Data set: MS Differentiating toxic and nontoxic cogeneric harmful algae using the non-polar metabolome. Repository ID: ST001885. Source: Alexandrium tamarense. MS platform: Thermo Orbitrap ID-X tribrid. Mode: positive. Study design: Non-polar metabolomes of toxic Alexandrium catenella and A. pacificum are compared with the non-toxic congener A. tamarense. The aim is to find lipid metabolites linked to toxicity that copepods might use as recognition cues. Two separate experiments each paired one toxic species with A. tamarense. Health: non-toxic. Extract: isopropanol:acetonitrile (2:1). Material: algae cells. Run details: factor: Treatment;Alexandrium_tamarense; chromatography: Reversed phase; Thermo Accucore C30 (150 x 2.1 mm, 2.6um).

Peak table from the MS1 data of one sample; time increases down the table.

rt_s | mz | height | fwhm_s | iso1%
436 | 900.708 | 1.6e6 | 4 | 70
436 | 886.750 | 1.4e6 | 6 | -
436 | 371.316 | 1.4e6 | 53 | -
436 | 1733.366 | 1.2e6 | 3 | 126
436 | 1738.321 | 6.5e5 | 3 | 124
436 | 1759.382 | 6.3e5 | 3 | 145
436 | 882.719 | 6.2e5 | 4 | 71
436 | 904.738 | 5.6e5 | 4 | 64
436 | 875.696 | 5.4e5 | 4 | -
436 | 909.637 | 5.2e5 | 4 | 66
436 | 1405.987 | 3.5e5 | 4 | -
436 | 913.621 | 3.2e5 | 3 | -
436 | 938.781 | 2.7e6 | 5 | 52
436 | 906.812 | 1.0e6 | 4 | 73
436 | 944.828 | 8.6e5 | 5 | 69
436 | 701.602 | 7.9e5 | 4 | -
436 | 920.828 | 6.4e5 | 4 | 58
436 | 1713.309 | 5.8e5 | 2 | 142
436 | 943.736 | 5.6e5 | 4 | -
436 | 1786.401 | 4.9e5 | 5 | 71
436 | 820.703 | 3.7e5 | 4 | 73
436 | 1813.420 | 3.4e5 | 6 | -
436 | 841.690 | 3.4e5 | 3 | 69
436 | 369.352 | 3.4e5 | 2 | -
437 | 836.734 | 2.3e6 | 4 | 67
437 | 856.740 | 1.7e6 | 3 | 47
437 | 173.448 | 6.6e5 | 4 | -
437 | 1811.411 | 6.1e5 | 4 | -
437 | 944.739 | 5.8e5 | 3 | -
437 | 956.828 | 5.7e5 | 3 | -
437 | 791.616 | 5.5e5 | 4 | 51
437 | 883.622 | 3.2e5 | 4 | -
437 | 930.812 | 1.7e6 | 5 | 60
437 | 870.755 | 8.8e5 | 4 | 74
437 | 173.449 | 7.3e5 | 7 | -
437 | 961.668 | 5.2e5 | 4 | 37
437 | 1836.417 | 4.8e5 | 6 | 110
437 | 1861.426 | 3.4e5 | 6 | 149
438 | 762.661 | 1.7e6 | 5 | 61
438 | 968.770 | 1.6e6 | 5 | 69
438 | 1018.769 | 7.1e5 | 3 | -
438 | 864.766 | 7.0e5 | 5 | 68
438 | 996.801 | 4.7e5 | 5 | 91
438 | 982.787 | 4.5e5 | 3 | -
438 | 1969.435 | 4.3e5 | 3 | -
438 | 832.739 | 3.4e5 | 3 | -
439 | 812.677 | 3.0e6 | 5 | 53
439 | 960.801 | 1.3e6 | 3 | -
439 | 980.828 | 9.1e5 | 6 | 69
439 | 754.635 | 7.7e5 | 3 | 47
439 | 1963.475 | 7.1e5 | 4 | 147
439 | 1012.687 | 5.9e5 | 3 | -
439 | 1032.802 | 5.7e5 | 4 | 54
439 | 810.697 | 5.5e5 | 3 | 33
439 | 1913.459 | 5.4e5 | 3 | 142
439 | 1011.684 | 5.1e5 | 4 | -
439 | 737.608 | 5.0e5 | 3 | 68
439 | 1006.843 | 5.0e5 | 4 | 55
439 | 1046.817 | 4.6e5 | 4 | 85
439 | 1563.143 | 4.4e5 | 3 | 70
439 | 962.781 | 3.4e5 | 3 | -
439 | 1045.726 | 2.3e6 | 4 | 79
439 | 824.713 | 2.2e6 | 4 | 66
439 | 1110.849 | 1.6e6 | 3 | 108
439 | 838.729 | 1.5e6 | 3 | 65
439 | 1124.864 | 1.4e6 | 3 | 83
439 | 1068.802 | 9.3e5 | 4 | 71
439 | 913.769 | 9.1e5 | 5 | -
439 | 952.739 | 7.1e5 | 4 | 53
439 | 994.843 | 6.0e5 | 5 | 93
439 | 1143.369 | 5.7e5 | 3 | 101
439 | 1318.380 | 4.6e5 | 4 | -
440 | 1016.770 | 2.7e6 | 6 | 68
440 | 1304.365 | 2.0e6 | 4 | 87
440 | 910.750 | 1.7e6 | 7 | 63
440 | 1402.968 | 8.5e5 | 4 | 80
440 | 1319.380 | 6.6e5 | 3 | 70
440 | 888.765 | 6.5e5 | 4 | -
440 | 1346.432 | 4.9e5 | 3 | 66
440 | 1238.881 | 4.8e5 | 4 | 74
440 | 890.781 | 3.3e5 | 11 | -
440 | 838.750 | 1.6e6 | 3 | 42
440 | 1303.364 | 1.2e6 | 4 | -
440 | 843.705 | 8.7e5 | 4 | 45
440 | 1838.429 | 3.7e5 | 4 | 59
441 | 1317.380 | 3.7e5 | 4 | -
441 | 984.802 | 3.1e6 | 4 | 70
441 | 998.817 | 1.8e6 | 4 | 69
441 | 892.739 | 1.5e6 | 3 | 69
441 | 1018.828 | 1.3e6 | 3 | 49
441 | 1327.063 | 1.0e6 | 4 | 69
441 | 1766.351 | 4.1e5 | 3 | 70
441 | 885.637 | 3.4e5 | 3 | 59
441 | 906.755 | 3.3e5 | 4 | -
442 | 876.708 | 1.5e6 | 4 | 64
442 | 770.666 | 1.3e6 | 4 | 56
442 | 715.545 | 8.9e5 | 3 | 45
442 | 1510.153 | 8.2e5 | 3 | 73
442 | 800.677 | 5.3e5 | 6 | -
442 | 1447.167 | 3.7e5 | 3 | 98
442 | 762.676 | 3.5e5 | 7 | 52
442 | 943.758 | 9.5e5 | 4 | -
442 | 942.756 | 8.1e5 | 3 | -
443 | 872.770 | 2.8e6 | 3 | 68
443 | 1066.786 | 1.9e6 | 3 | 73
443 | 413.266 | 6.0e5 | 6 | -
443 | 819.648 | 4.9e5 | 4 | 78
443 | 882.776 | 4.7e5 | 3 | 64
443 | 798.676 | 4.3e5 | 3 | 64
443 | 301.141 | 3.5e5 | 4 | -
443 | 711.571 | 3.2e5 | 5 | 56
444 | 971.710 | 6.5e5 | 3 | -
444 | 748.661 | 6.2e5 | 5 | -
444 | 1473.184 | 6.0e5 | 4 | 104
444 | 661.556 | 4.3e5 | 6 | -
444 | 978.754 | 1.1e6 | 3 | 65
444 | 932.828 | 5.2e5 | 8 | -
444 | 1537.172 | 4.4e5 | 3 | 45
444 | 885.774 | 4.3e5 | 6 | 35
444 | 1666.322 | 3.5e5 | 2 | 96
445 | 868.739 | 2.8e6 | 4 | 56
445 | 867.718 | 2.0e6 | 5 | 35
445 | 994.777 | 1.5e6 | 3 | 16
445 | 896.770 | 1.1e6 | 5 | 61
445 | 1718.352 | 8.4e5 | 4 | 140
445 | 1662.370 | 6.4e5 | 3 | 78
445 | 782.645 | 3.8e5 | 6 | -
445 | 946.843 | 3.6e5 | 4 | 56
445 | 861.637 | 3.6e5 | 3 | 75
445 | 1768.368 | 1.4e6 | 4 | 125
445 | 1644.124 | 5.0e5 | 4 | 80
445 | 882.755 | 4.8e5 | 6 | 59
445 | 749.664 | 4.6e5 | 3 | -
446 | 946.786 | 2.2e6 | 4 | 64
446 | 1713.397 | 1.9e6 | 3 | 130
446 | 862.750 | 1.3e6 | 8 | 60
446 | 911.653 | 1.2e6 | 5 | 56
446 | 932.771 | 9.4e5 | 4 | 70
446 | 776.677 | 6.5e5 | 5 | -
446 | 545.457 | 6.5e5 | 3 | 29
446 | 932.754 | 5.3e5 | 4 | -
446 | 931.750 | 4.8e5 | 4 | -
446 | 963.666 | 4.5e5 | 4 | -
446 | 1687.381 | 4.3e5 | 4 | 137
446 | 1742.352 | 3.9e5 | 6 | 88
446 | 1393.396 | 3.8e5 | 3 | -
446 | 1737.397 | 1.6e6 | 3 | 101
446 | 1377.383 | 1.6e6 | 3 | 135
446 | 1787.413 | 1.5e6 | 3 | 148
446 | 996.801 | 9.3e5 | 4 | 75
446 | 1217.388 | 8.0e5 | 3 | 102
446 | 1216.386 | 6.5e5 | 3 | -
446 | 595.472 | 6.3e5 | 3 | -
446 | 777.680 | 5.7e5 | 4 | -
446 | 1792.369 | 5.5e5 | 4 | 109
446 | 889.769 | 4.4e5 | 6 | -
446 | 1851.315 | 3.9e5 | 5 | -
446 | 983.790 | 3.8e5 | 4 | -
447 | 1813.428 | 2.8e6 | 3 | 144
447 | 852.708 | 1.7e6 | 4 | 70
447 | 1818.384 | 1.1e6 | 4 | 115
447 | 1863.444 | 9.0e5 | 3 | 122
447 | 173.448 | 8.7e5 | 6 | -
447 | 961.668 | 5.9e5 | 4 | -
447 | 1761.397 | 4.8e5 | 3 | 154
447 | 998.817 | 3.1e6 | 4 | 75
447 | 958.786 | 2.1e6 | 3 | 62
447 | 826.692 | 1.7e6 | 4 | 51
447 | 1036.833 | 1.7e6 | 4 | 56
447 | 972.801 | 1.2e6 | 3 | 83
447 | 1487.200 | 1.1e6 | 2 | 82
447 | 1838.432 | 1.1e6 | 3 | 88
447 | 929.743 | 9.9e5 | 8 | 48
447 | 1421.451 | 6.8e5 | 3 | 73
447 | 1812.416 | 3.8e5 | 3 | -
448 | 919.679 | 1.9e6 | 5 | 73
448 | 866.781 | 5.5e5 | 4 | 85
448 | 1018.786 | 2.9e6 | 4 | 74
448 | 1544.093 | 1.4e6 | 4 | 98
448 | 1050.849 | 9.2e5 | 4 | 77
448 | 982.786 | 5.6e5 | 2 | -
448 | 1571.994 | 5.4e5 | 4 | -
448 | 938.781 | 4.6e5 | 8 | -
448 | 1821.399 | 3.9e5 | 5 | -
448 | 962.671 | 3.4e5 | 3 | 55
449 | 1449.173 | 1.1e6 | 4 | 100
449 | 1570.109 | 6.6e5 | 4 | 82
449 | 969.763 | 6.1e5 | 6 | -
449 | 810.697 | 5.3e5 | 3 | 49
449 | 894.667 | 3.7e5 | 3 | -
450 | 1062.849 | 3.1e6 | 3 | 66
450 | 1068.801 | 2.3e6 | 3 | 84
450 | 1026.848 | 2.2e6 | 3 | 75
450 | 816.699 | 1.0e6 | 4 | -
450 | 815.547 | 8.2e5 | 3 | 82
450 | 1430.999 | 6.7e5 | 4 | 69
450 | 1409.939 | 5.6e5 | 4 | 85
450 | 947.710 | 2.4e6 | 6 | 86
450 | 1076.864 | 1.9e6 | 4 | 108
450 | 970.786 | 1.3e6 | 4 | 73
